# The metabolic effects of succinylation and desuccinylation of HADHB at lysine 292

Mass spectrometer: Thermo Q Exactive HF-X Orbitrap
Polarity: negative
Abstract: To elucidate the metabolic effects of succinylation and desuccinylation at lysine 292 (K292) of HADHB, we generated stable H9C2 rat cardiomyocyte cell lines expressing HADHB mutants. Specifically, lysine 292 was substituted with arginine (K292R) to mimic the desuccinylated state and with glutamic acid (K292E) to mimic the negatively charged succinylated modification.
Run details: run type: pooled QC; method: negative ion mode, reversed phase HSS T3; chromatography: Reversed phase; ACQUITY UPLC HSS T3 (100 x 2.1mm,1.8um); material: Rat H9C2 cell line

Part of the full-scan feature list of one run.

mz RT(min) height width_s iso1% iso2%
617.2721 6.61 1.4e6 19 - -
125.0682 6.61 1.1e6 5 - -
350.8964 6.61 1.0e6 8 - -
283.1368 6.61 8.2e5 7 - -
91.0192 6.63 3.9e6 6 - -
938.6334 6.63 2.9e6 4 - -
469.2936 6.63 1.8e6 13 - -
434.2665 6.63 1.5e6 9 - -
377.2002 6.63 1.3e6 10 - -
333.1194 6.63 9.6e5 16 - -
937.6144 6.64 4.1e6 4 - -
437.2697 6.64 3.8e6 7 - -
872.6793 6.64 3.4e6 5 - -
433.3167 6.64 3.3e6 6 - -
109.3335 6.64 3.1e6 5 - -
109.3384 6.64 2.1e6 5 - -
97.0754 6.64 2.1e6 4 - -
534.3103 6.64 1.6e6 4 - -
521.3517 6.64 1.5e6 5 - -
97.1873 6.64 1.4e6 5 - -
137.8908 6.64 1.4e6 10 - -
771.5111 6.64 1.2e6 16 - -
109.2104 6.64 1.2e6 5 - -
97.2990 6.64 1.1e6 3 - -
109.5850 6.64 1.0e6 4 - -
109.0872 6.65 4.6e6 6 - -
92.0204 6.65 2.7e6 5 - -
434.3222 6.65 1.9e6 6 - -
963.6324 6.65 1.5e6 5 - -
229.1438 6.65 1.5e6 8 - -
392.3470 6.65 1.1e6 4 - -
295.2635 6.65 1.1e6 14 - -
326.1098 6.65 9.4e5 24 - -
94.9795 6.66 5.0e6 7 - -
475.3147 6.66 3.1e6 5 - -
509.3522 6.66 2.5e6 7 - -
603.3453 6.66 2.0e6 7 - -
229.1806 6.66 2.0e6 21 - -
294.1792 6.66 1.8e6 8 - -
78.2687 6.66 1.3e6 5 - -
78.2710 6.66 1.3e6 5 - -
91.9558 6.66 1.0e6 5 - -
504.3120 6.68 1.8e6 8 - -
132.8992 6.68 1.7e6 22 - -
371.2439 6.68 1.6e6 6 - -
93.9997 6.68 1.5e6 4 - -
257.1759 6.69 3.5e6 6 - -
222.0759 6.69 3.0e6 5 - -
233.1172 6.69 1.4e6 4 - -
132.8665 6.70 2.2e6 51 - -
134.8641 6.70 2.0e6 50 - -
765.5415 6.70 1.1e6 11 - -
585.3049 6.70 1.0e6 6 - -
104.0342 6.70 8.0e5 7 - -
263.1297 6.70 7.9e5 6 - -
365.2665 6.70 6.6e5 9 - -
277.1446 6.71 6.2e6 5 22 -
422.2659 6.71 3.0e6 4 - -
566.3426 6.71 2.8e6 5 36 -
494.2525 6.71 2.7e6 17 18 -
314.2406 6.71 1.2e6 6 - -
237.1483 6.71 1.1e6 3 - -
868.6107 6.71 1.1e6 5 - -
434.0677 6.71 8.3e5 5 - -
789.6064 6.71 7.4e5 11 - -
362.2367 6.71 7.1e5 4 - -
227.2010 6.71 6.6e5 7 - -
717.5248 6.71 5.8e5 8 - -
255.1599 6.73 6.4e6 5 20 97
223.0973 6.73 3.4e6 4 - -
464.2758 6.73 2.8e6 8 - -
267.1955 6.73 2.4e6 15 - -
628.3592 6.73 1.9e6 4 - -
209.1540 6.73 1.4e6 13 - -
744.5521 6.73 8.5e5 8 - -
139.0753 6.73 8.0e5 3 - -
253.1801 6.73 7.1e5 15 - -
461.3684 6.74 6.4e6 4 31 -
791.5627 6.74 1.9e6 16 - -
842.5932 6.74 1.2e6 10 - -
325.1317 6.74 9.3e5 4 - -
281.1061 6.74 7.1e5 4 - -
237.0914 6.74 6.4e5 10 - -
299.2218 6.75 4.6e6 6 21 -
528.2650 6.75 4.5e6 4 - -
766.5324 6.75 2.6e6 5 - -
763.5931 6.75 1.6e6 13 - -
846.6120 6.75 1.0e6 7 - -
771.5226 6.75 8.4e5 4 - -
109.0396 6.75 8.2e5 8 - -
297.2064 6.75 7.7e5 14 - -
115.0754 6.75 6.3e5 7 - -
231.1391 6.75 6.2e5 4 - -
101.0597 6.75 5.1e5 7 - -
343.1688 6.76 3.2e6 4 - -
510.4957 6.76 3.0e6 4 - -
582.5190 6.76 2.9e6 5 - -
524.2973 6.76 2.9e6 12 - -
509.4881 6.76 1.9e6 5 - -
511.4997 6.76 1.9e6 4 - -
447.0630 6.76 1.4e6 15 40 -
581.5154 6.76 1.1e6 3 - -
345.1650 6.76 1.0e6 4 - -
591.4641 6.76 8.8e5 4 - -
307.1215 6.76 6.5e5 4 - -
103.0389 6.76 6.1e5 16 - -
221.0667 6.76 5.4e5 10 - -
263.1647 6.78 1.2e6 7 - -
560.4857 6.78 1.1e6 4 - -
323.1863 6.78 1.1e6 5 - -
460.2828 6.78 1.1e6 5 - -
269.1209 6.78 9.4e5 6 - -
561.4914 6.78 9.3e5 3 - -
252.0813 6.78 9.0e5 4 - -
433.0332 6.78 8.1e5 10 - -
279.0905 6.78 7.3e5 5 - -
341.2696 6.78 7.1e5 9 - -
239.0694 6.79 2.2e6 3 - -
383.2059 6.79 1.7e6 4 - -
449.0447 6.79 1.5e6 9 - -
604.3579 6.79 1.4e6 10 - -
421.3685 6.79 7.8e5 8 - -
391.0653 6.79 6.6e5 10 - -
371.1208 6.79 6.0e5 3 - -
146.0447 6.79 5.1e5 4 - -
256.2000 6.79 4.9e5 8 - -
353.1084 6.80 1.4e6 4 - -
604.3643 6.80 1.3e6 7 - -
482.3074 6.80 7.4e5 7 - -
448.2808 6.81 2.3e6 4 - -
503.2984 6.81 2.2e6 10 - -
530.3022 6.81 2.1e6 4 - -
569.2700 6.81 1.1e6 14 - -
532.3007 6.81 7.5e5 4 - -
337.1319 6.81 7.4e5 4 - -
287.2225 6.81 6.1e5 10 - -
197.1538 6.83 4.5e6 10 17 -
233.1896 6.83 3.7e6 4 - -
281.2485 6.83 2.2e6 11 - -
389.2064 6.83 1.9e6 4 - -
302.0161 6.83 1.1e6 10 - -
136.8617 6.83 8.3e5 25 - -
246.1496 6.83 5.8e5 4 - -
251.1282 6.83 5.4e5 13 - -
111.0075 6.83 5.2e5 6 - -
257.1314 6.84 5.3e6 4 - -
215.1644 6.84 4.1e6 4 - -
724.5201 6.84 2.0e6 7 - -
220.1701 6.84 1.1e6 4 - -
868.5969 6.84 7.7e5 6 - -
570.2774 6.84 7.5e5 7 - -
130.0498 6.84 6.4e5 11 - -
431.0304 6.85 3.2e6 11 42 -
541.0830 6.85 3.0e6 10 41 27
283.2266 6.85 2.2e6 19 - -
225.0073 6.85 1.6e6 17 - -
601.0529 6.85 1.0e6 8 - -
725.5351 6.85 8.7e5 6 - -
265.1307 6.85 7.5e5 6 - -
795.5108 6.85 6.3e5 5 - -
113.0345 6.85 6.2e5 21 - -
306.0762 6.85 5.9e5 11 - -
95.0240 6.85 5.6e5 9 - -
75.0078 6.85 4.9e5 7 - -
451.0326 6.86 6.0e6 10 36 25
301.0161 6.86 5.3e6 10 - -
241.0376 6.86 3.1e6 6 - -
568.2651 6.86 2.9e6 11 - -
247.1874 6.86 2.2e6 4 - -
499.0706 6.86 2.1e6 4 - -
259.1282 6.86 1.8e6 3 - -
319.2272 6.86 1.3e6 9 - -
487.2893 6.86 1.1e6 26 - -
301.1113 6.86 1.1e6 9 - -
501.0689 6.86 1.0e6 10 - -
300.0262 6.86 8.8e5 13 - -
374.2574 6.86 8.7e5 3 - -
371.0642 6.88 3.2e6 9 29 -
367.3582 6.88 1.2e6 22 - -
309.2792 6.88 1.0e6 25 - -
167.0195 6.88 1.0e6 5 - -
323.2223 6.88 9.3e5 16 - -
544.2655 6.89 1.3e6 16 - -
520.2672 6.89 1.3e6 9 - -
97.0397 6.89 1.0e6 19 - -
463.0943 6.89 7.9e5 6 - -
445.0834 6.89 7.8e5 7 - -
247.1702 6.90 4.7e6 4 - -
259.1909 6.90 2.2e6 4 - -
819.6016 6.90 1.5e6 9 - -
450.0446 6.90 6.2e5 12 - -
285.2430 6.91 4.8e6 7 22 -
380.3194 6.91 2.5e6 4 - -
506.3237 6.91 2.0e6 6 - -
567.5315 6.91 1.1e6 4 - -
556.3140 6.91 1.0e6 4 - -
347.2435 6.91 8.1e5 3 - -
230.9859 6.91 7.6e5 39 - -
379.3138 6.93 3.3e6 3 - -
343.1698 6.93 2.4e6 4 - -
357.0127 6.93 2.4e6 8 - -
343.2850 6.93 1.7e6 6 - -
265.1651 6.93 6.3e5 4 - -
818.5070 6.93 6.1e5 11 - -
91.0214 6.94 1.7e6 3 - -
211.1703 6.94 1.1e6 19 - -
358.0134 6.94 1.0e6 6 - -
93.2604 6.94 6.8e5 5 - -
239.1648 6.94 6.6e5 7 - -
307.1220 6.95 2.6e6 4 - -
409.0230 6.95 2.3e6 6 35 55
230.1539 6.95 1.5e6 4 - -
251.0597 6.95 1.4e6 4 - -
194.9877 6.95 9.2e5 53 - -
345.2429 6.95 7.2e5 5 - -
509.3522 6.95 6.0e5 5 - -
190.9477 6.95 5.5e5 22 - -
330.2640 6.96 5.7e6 4 - -
98.0237 6.96 2.1e6 22 - -
463.2831 6.96 1.3e6 3 - -
179.0341 6.96 1.0e6 16 - -
601.0450 6.96 9.1e5 8 - -
144.9906 6.96 8.4e5 28 - -
84.9896 6.96 7.7e5 28 - -
332.1655 6.96 7.1e5 3 - -
83.0002 6.96 6.7e5 10 - -
126.9039 6.96 6.6e5 13 - -
112.0029 6.96 6.3e5 7 - -
109.0395 6.96 6.1e5 4 - -
379.2158 6.96 5.4e5 7 - -
420.1408 6.98 5.1e6 4 - -
277.1447 6.98 4.6e6 5 22 -
766.5391 6.98 3.6e6 15 51 25
333.2195 6.98 3.6e6 4 - -
700.5303 6.98 3.0e6 6 43 -
174.0145 6.98 2.4e6 7 - -
343.2071 6.98 2.2e6 4 - -
422.1378 6.98 1.9e6 3 - -
341.2696 6.98 1.6e6 4 - -
96.9591 6.98 1.6e6 11 - -
166.0168 6.98 1.5e6 15 - -
133.0131 6.98 1.5e6 13 - -
355.2844 6.98 1.5e6 10 - -
335.2171 6.98 1.5e6 4 - -
510.9975 6.98 1.4e6 11 - -
792.5563 6.98 1.4e6 7 - -
764.5306 6.98 1.3e6 7 - -
102.0186 6.98 1.1e6 15 - -
305.1903 6.98 1.0e6 4 - -
309.2432 6.98 1.0e6 18 - -
321.2413 6.98 1.0e6 6 - -
281.2111 6.98 9.9e5 13 - -
188.9509 6.98 9.9e5 12 - -
717.5248 6.98 8.9e5 7 - -
446.3304 6.98 8.5e5 10 - -
509.2905 6.98 7.8e5 6 - -
333.1189 6.98 7.7e5 10 - -
109.0737 6.98 7.4e5 4 - -
136.0505 6.98 7.3e5 16 - -
418.2992 6.98 7.2e5 7 - -
343.2271 6.98 6.6e5 3 - -
353.2688 6.98 6.5e5 15 - -
370.2789 6.99 6.4e6 19 33 -
106.9796 6.99 5.1e6 62 - -
773.5295 6.99 5.0e6 7 - -
132.8993 6.99 5.0e6 10 - -
745.5015 6.99 4.5e6 8 - -
117.0181 6.99 4.4e6 10 - -
300.1993 6.99 4.3e6 6 24 -
772.5248 6.99 4.1e6 7 - -
819.5149 6.99 3.5e6 10 59 -
407.2570 6.99 3.0e6 8 26 -
94.9798 6.99 2.9e6 13 - -
284.2233 6.99 2.8e6 4 23 -
99.9246 6.99 2.8e6 13 - -
481.2555 6.99 2.8e6 10 27 -
152.0011 6.99 2.6e6 24 - -
574.4968 6.99 2.5e6 4 - -
280.9830 6.99 2.5e6 57 - -
527.0267 6.99 2.4e6 13 33 28
506.2867 6.99 2.3e6 3 - -
325.2387 6.99 2.3e6 8 - -
409.2716 6.99 2.3e6 10 - -
180.9889 6.99 2.1e6 53 - -
115.0025 6.99 2.1e6 23 - -
795.5112 6.99 2.1e6 10 58 -
821.5331 6.99 2.0e6 8 - -
257.1314 6.99 2.0e6 8 - -
275.1686 6.99 1.9e6 10 - -
759.5173 6.99 1.7e6 7 59 -
736.5271 6.99 1.7e6 4 - -
112.9363 6.99 1.7e6 9 - -
351.1837 6.99 1.7e6 5 - -
726.5447 6.99 1.6e6 5 - -
511.3015 6.99 1.5e6 9 - -
777.5623 6.99 1.5e6 19 - -
474.3598 6.99 1.5e6 8 - -
817.5023 6.99 1.5e6 7 - -
698.5157 6.99 1.3e6 6 - -
136.9633 6.99 1.3e6 15 - -
743.4845 6.99 1.2e6 4 - -
504.3119 6.99 1.2e6 4 - -
283.1096 6.99 1.1e6 12 - -
740.5227 6.99 1.1e6 18 - -
455.2408 6.99 1.1e6 13 - -
734.5130 6.99 1.0e6 5 - -
183.0120 6.99 9.4e5 29 - -
576.4974 6.99 9.2e5 4 - -
377.1999 6.99 9.1e5 8 - -
237.0909 6.99 8.8e5 13 - -
325.3112 6.99 8.7e5 8 - -
221.0822 6.99 8.6e5 13 - -
725.5246 6.99 8.3e5 7 - -
337.1319 6.99 8.0e5 7 - -
138.8889 6.99 7.9e5 14 - -
112.9982 6.99 7.5e5 10 - -
339.2537 6.99 7.5e5 20 - -
714.5115 6.99 7.4e5 5 - -
114.0186 6.99 7.1e5 6 - -
516.3088 6.99 6.6e5 3 - -
174.0225 6.99 6.1e5 5 - -
109.0834 6.99 5.3e5 7 - -
83.1697 6.99 5.1e5 3 - -
165.0183 7.00 5.7e6 20 - -
137.8909 7.00 3.1e6 13 - -
107.9845 7.00 3.0e6 7 - -
432.2776 7.00 3.0e6 7 36 -
793.5022 7.00 2.0e6 10 45 -
465.2980 7.00 2.0e6 13 - -
331.2051 7.00 1.5e6 6 - -
329.2688 7.00 1.5e6 10 - -
769.5024 7.00 1.4e6 10 52 -
797.5262 7.00 1.3e6 11 - -
411.1504 7.00 1.3e6 4 - -
360.2200 7.00 1.1e6 13 - -
357.0773 7.00 1.1e6 12 - -
361.2018 7.00 1.1e6 7 - -
109.9818 7.00 1.0e6 8 - -
421.2712 7.00 9.5e5 13 - -
552.2724 7.00 8.7e5 19 - -
435.2881 7.00 7.8e5 10 - -
337.2748 7.00 6.8e5 4 - -
435.0012 7.00 6.7e5 19 - -
429.3056 7.00 6.4e5 4 - -
317.1782 7.00 6.4e5 7 - -
85.0284 7.00 6.2e5 21 - -
865.4998 7.00 5.7e5 4 - -
235.1695 7.01 5.7e6 4 - -
466.2960 7.01 2.1e6 6 49 -
555.2726 7.01 1.8e6 9 - -
334.2041 7.01 1.4e6 7 - -
348.8994 7.01 1.1e6 25 - -
719.4890 7.01 9.7e5 9 - -
118.9174 7.01 6.3e5 4 - -
319.2275 7.01 5.7e5 11 - -
315.1357 7.01 4.5e5 7 - -
327.2537 7.03 5.1e6 6 - -
243.1955 7.03 3.5e6 6 16 -
474.2840 7.03 3.2e6 22 21 -
156.9435 7.03 2.8e6 17 - -
528.2698 7.03 2.3e6 15 - -
316.9352 7.03 1.4e6 22 - -
223.1703 7.03 1.2e6 9 - -
509.0191 7.03 9.6e5 35 - -
99.0078 7.03 9.2e5 21 - -
287.2232 7.03 8.1e5 11 - -
357.3006 7.03 7.7e5 8 - -
444.3146 7.03 7.1e5 10 - -
409.1798 7.03 6.7e5 3 - -
85.0033 7.03 6.4e5 14 - -
469.2554 7.03 5.6e5 7 - -
137.0346 7.03 4.9e5 12 - -
125.0234 7.03 4.6e5 10 - -
423.0727 7.04 5.4e6 4 - -
205.1595 7.04 2.7e6 4 - -
425.0706 7.04 2.4e6 3 40 -
387.0963 7.04 1.8e6 3 - -
350.8966 7.04 1.8e6 17 - -
433.0114 7.04 6.7e5 3 - -
100.0030 7.04 6.7e5 26 - -
138.9697 7.04 5.8e5 5 - -
449.0501 7.04 4.9e5 4 - -
296.2299 7.05 2.8e6 10 - -
151.0056 7.05 1.6e6 3 - -
724.5194 7.05 1.3e6 10 - -
285.1162 7.05 1.3e6 22 - -
352.8939 7.05 9.4e5 23 - -
348.2206 7.05 9.2e5 15 - -
139.9436 7.05 8.0e5 17 - -
226.0617 7.05 7.6e5 4 - -
305.1780 7.05 6.9e5 13 - -
93.0003 7.05 6.8e5 3 - -
482.3046 7.05 6.2e5 14 - -
253.1265 7.06 5.7e6 5 15 -
103.0025 7.06 1.9e6 15 - -
160.9365 7.06 1.8e6 18 - -
314.9387 7.06 1.1e6 27 - -
691.1035 7.06 6.3e5 7 - -
77.7938 7.06 6.0e5 13 - -
798.5302 7.06 5.4e5 10 - -
